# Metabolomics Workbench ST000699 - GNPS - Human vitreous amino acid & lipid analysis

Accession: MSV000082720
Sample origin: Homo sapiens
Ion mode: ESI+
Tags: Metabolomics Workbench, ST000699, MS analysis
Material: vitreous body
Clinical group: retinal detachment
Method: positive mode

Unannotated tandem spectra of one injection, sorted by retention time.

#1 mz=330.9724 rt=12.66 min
strong (>30%): 91.0547 104.9923 149.0210 248.9642 262.9800 271.9368 330.9693
medium (5-30%): 90.9764 92.0593 98.9748 128.9554 133.9815 150.0238 210.9896 248.9777 270.9584 289.9528 314.1484
weak (<5%): 98.9821 289.9424

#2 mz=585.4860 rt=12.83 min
strong (>30%): 585.4786
medium (5-30%): 59.0626 413.2680 508.3370
weak (<5%): 195.1469 499.1953 525.3431 532.2062

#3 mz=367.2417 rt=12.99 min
strong (>30%): 367.2443
medium (5-30%): 88.1130 220.9713 263.0177 279.0916 280.0951
weak (<5%): 59.0628 62.9836 82.9467 89.1164 98.9764 104.9925 105.0290 180.9799 181.0140 201.0472 202.0485 203.1011 221.0052 247.0026 262.9802 264.0191 264.9326 265.0325 265.9639 265.9910 280.9282 281.0255 306.9334 307.0076 307.0278 322.9531 322.9710

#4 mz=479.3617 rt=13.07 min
strong (>30%): 88.1130
medium (5-30%): 89.1153

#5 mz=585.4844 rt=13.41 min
strong (>30%): 585.4801
medium (5-30%): 59.0627 413.2638
weak (<5%): 195.1517 420.9644 508.3257 508.3500 526.3358

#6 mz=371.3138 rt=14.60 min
strong (>30%): 268.9763
medium (5-30%): 59.0624 88.1137 129.0551 164.9534 166.9512 184.9636 194.9589 259.1839 266.9821 267.0208 354.3755 371.3105
weak (<5%): 101.0591 102.1280 111.0462 147.0661 206.9922 310.3049 354.2477

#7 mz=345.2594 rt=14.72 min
strong (>30%): 181.0146 262.9820 328.0816
medium (5-30%): 104.9928 138.9689 180.9771 199.0253 201.1469 241.0717 327.2540
weak (<5%): 59.0632 98.9779 102.1281 220.9703 225.0065 225.0444 258.2741 259.0822 284.9337 284.9507 285.0671 328.2020 328.2314

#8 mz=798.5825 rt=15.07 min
strong (>30%): 391.2840
medium (5-30%): 149.0234 167.0334 279.1581 798.5849
weak (<5%): 261.1498 408.3118 738.4332

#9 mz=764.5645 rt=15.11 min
strong (>30%): 579.5340 764.5695
medium (5-30%): 102.1284
weak (<5%): 413.2685

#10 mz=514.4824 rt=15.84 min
strong (>30%): 88.1124 353.2721 355.2817 514.4845
medium (5-30%): 325.2408 327.2521
weak (<5%): 102.1277 325.2306 454.1987

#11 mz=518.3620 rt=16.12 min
strong (>30%): 328.2565 329.2581 356.2871 357.2901
medium (5-30%): 57.0719 127.1113 128.1148 327.2547 355.2846 357.2267 399.2733 518.3688
weak (<5%): 155.1432 156.1448 385.2538 421.3542 438.3745 483.3293

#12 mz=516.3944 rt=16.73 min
strong (>30%): 327.2531 355.2844
medium (5-30%): 127.1117
weak (<5%): 57.0725 155.1427

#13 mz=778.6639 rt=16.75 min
strong (>30%): 743.6218 761.6301 778.6592
medium (5-30%): 221.0460 237.0429 473.3302 489.3208 491.3401 725.6070 731.5826
weak (<5%): 209.0089 239.0584 253.0396 461.2876 479.3051 507.3342 718.3361 760.6332 760.6550

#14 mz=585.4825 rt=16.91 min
strong (>30%): 585.4785
medium (5-30%): 59.0628 413.2588
weak (<5%): 88.1133 128.9503 195.1474 496.3036 499.1863 508.3359

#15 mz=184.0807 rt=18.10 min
strong (>30%): 82.9997 101.0092 124.0236 143.0562
medium (5-30%): 111.0005 119.0177 142.0363 143.0057 143.0181 161.0267 161.0631 166.1368
weak (<5%): 56.0526 57.9932 111.0944 126.9869

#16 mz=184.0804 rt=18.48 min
strong (>30%): 82.9983 101.0083 124.0248 143.0546
medium (5-30%): 111.0016 119.0227 142.0326 143.0194 161.0263 161.0646 184.0818
weak (<5%): 58.9643
